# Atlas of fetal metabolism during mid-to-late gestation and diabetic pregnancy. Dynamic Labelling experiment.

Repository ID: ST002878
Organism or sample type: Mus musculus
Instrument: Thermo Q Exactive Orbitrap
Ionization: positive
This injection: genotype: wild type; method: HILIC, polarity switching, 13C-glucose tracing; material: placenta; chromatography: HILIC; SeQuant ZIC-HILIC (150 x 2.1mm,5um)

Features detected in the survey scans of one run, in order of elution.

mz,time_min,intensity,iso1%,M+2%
98.9845,9.72,2.9e4,-,-
190.0101,9.72,2.0e4,-,-
426.0060,9.72,1.7e4,-,-
712.2168,9.72,1.2e4,-,-
161.1282,9.72,7.6e3,-,-
237.0759,9.72,5.0e3,-,-
327.0787,9.78,6.0e4,-,-
140.9945,9.78,5.2e4,-,-
148.0602,9.78,4.8e4,-,-
305.0972,9.78,2.4e4,-,-
238.0374,9.78,2.1e4,-,-
143.0013,9.78,1.5e4,-,-
211.9922,9.78,1.4e4,-,-
712.3608,9.78,1.1e4,-,-
231.1336,9.78,6.6e3,-,-
339.0582,9.78,6.2e3,-,-
354.2092,9.78,5.3e3,-,-
113.0962,9.78,5.1e3,-,-
180.1015,9.78,5.0e3,-,-
130.0498,9.84,8.5e4,-,-
755.0884,9.84,8.4e4,32,-
657.1212,9.84,8.2e4,26,-
651.1135,9.84,6.3e4,-,-
308.0902,9.84,6.1e4,19,-
213.0939,9.84,5.9e4,-,-
590.0884,9.84,5.9e4,-,-
315.0788,9.84,4.2e4,-,-
248.0760,9.84,3.7e4,-,-
484.2755,9.84,3.5e4,-,-
679.1031,9.84,3.1e4,-,-
338.3406,9.84,2.9e4,24,-
262.0499,9.84,2.9e4,-,-
853.0554,9.84,2.7e4,-,-
190.1071,9.84,2.5e4,-,-
892.2879,9.84,2.4e4,-,-
279.0926,9.84,2.4e4,27,-
126.0913,9.84,2.3e4,-,-
228.1952,9.84,2.0e4,-,-
219.1740,9.84,1.8e4,-,-
466.0122,9.84,1.7e4,-,-
112.1081,9.84,1.7e4,-,-
667.0805,9.84,1.7e4,-,-
154.0860,9.84,1.6e4,-,-
423.1817,9.84,1.5e4,-,-
612.0683,9.84,1.4e4,-,-
122.0812,9.84,1.2e4,-,-
799.0522,9.84,1.2e4,-,-
222.1121,9.84,1.2e4,-,-
228.1227,9.84,1.1e4,-,-
155.0700,9.84,9.2e3,-,-
256.2627,9.84,8.1e3,-,-
112.0758,9.84,7.6e3,-,-
227.2004,9.84,6.9e3,-,-
279.1004,9.84,6.6e3,-,-
140.1068,9.84,6.6e3,-,-
185.1533,9.84,6.2e3,-,-
113.1186,9.84,5.8e3,-,-
870.3045,9.84,5.6e3,-,-
162.0758,9.84,5.1e3,-,-
186.1850,9.84,5.1e3,-,-
212.1055,9.89,8.6e4,-,-
669.0766,9.89,5.6e4,43,59
212.0811,9.89,3.8e4,-,-
194.1173,9.89,3.6e4,-,-
313.0633,9.89,3.3e4,-,-
275.5666,9.89,3.0e4,-,-
168.0686,9.89,2.7e4,-,-
212.1086,9.89,2.6e4,-,-
142.0861,9.89,2.5e4,-,-
348.0694,9.89,2.5e4,-,-
159.1126,9.89,2.4e4,-,-
777.0694,9.89,2.3e4,-,-
875.0372,9.89,2.1e4,-,-
309.1649,9.89,1.7e4,-,-
158.0810,9.89,1.5e4,-,-
113.1092,9.89,1.2e4,-,-
230.0952,9.89,1.0e4,-,-
157.0969,9.89,1.0e4,-,-
153.1020,9.89,7.7e3,-,-
140.0704,9.89,6.7e3,-,-
188.1283,9.89,5.8e3,-,-
185.1170,9.89,5.4e3,-,-
194.0802,9.89,5.1e3,-,-
158.0962,9.89,5.0e3,-,-
137.0247,9.89,4.9e3,-,-
556.1364,9.94,8.1e4,28,-
262.8873,9.94,5.9e4,-,-
278.5718,9.94,4.8e4,-,-
400.1445,9.94,3.1e4,-,-
846.3067,9.94,2.9e4,35,-
134.0446,9.94,2.9e4,-,-
851.2614,9.94,2.3e4,35,-
829.2804,9.94,2.2e4,-,-
293.0971,9.94,2.0e4,-,-
183.9648,9.94,1.9e4,-,-
141.1132,9.94,1.9e4,-,-
354.0251,9.94,1.6e4,-,-
562.1965,9.94,1.5e4,-,-
147.0801,9.94,1.3e4,-,-
158.9122,9.94,1.2e4,-,-
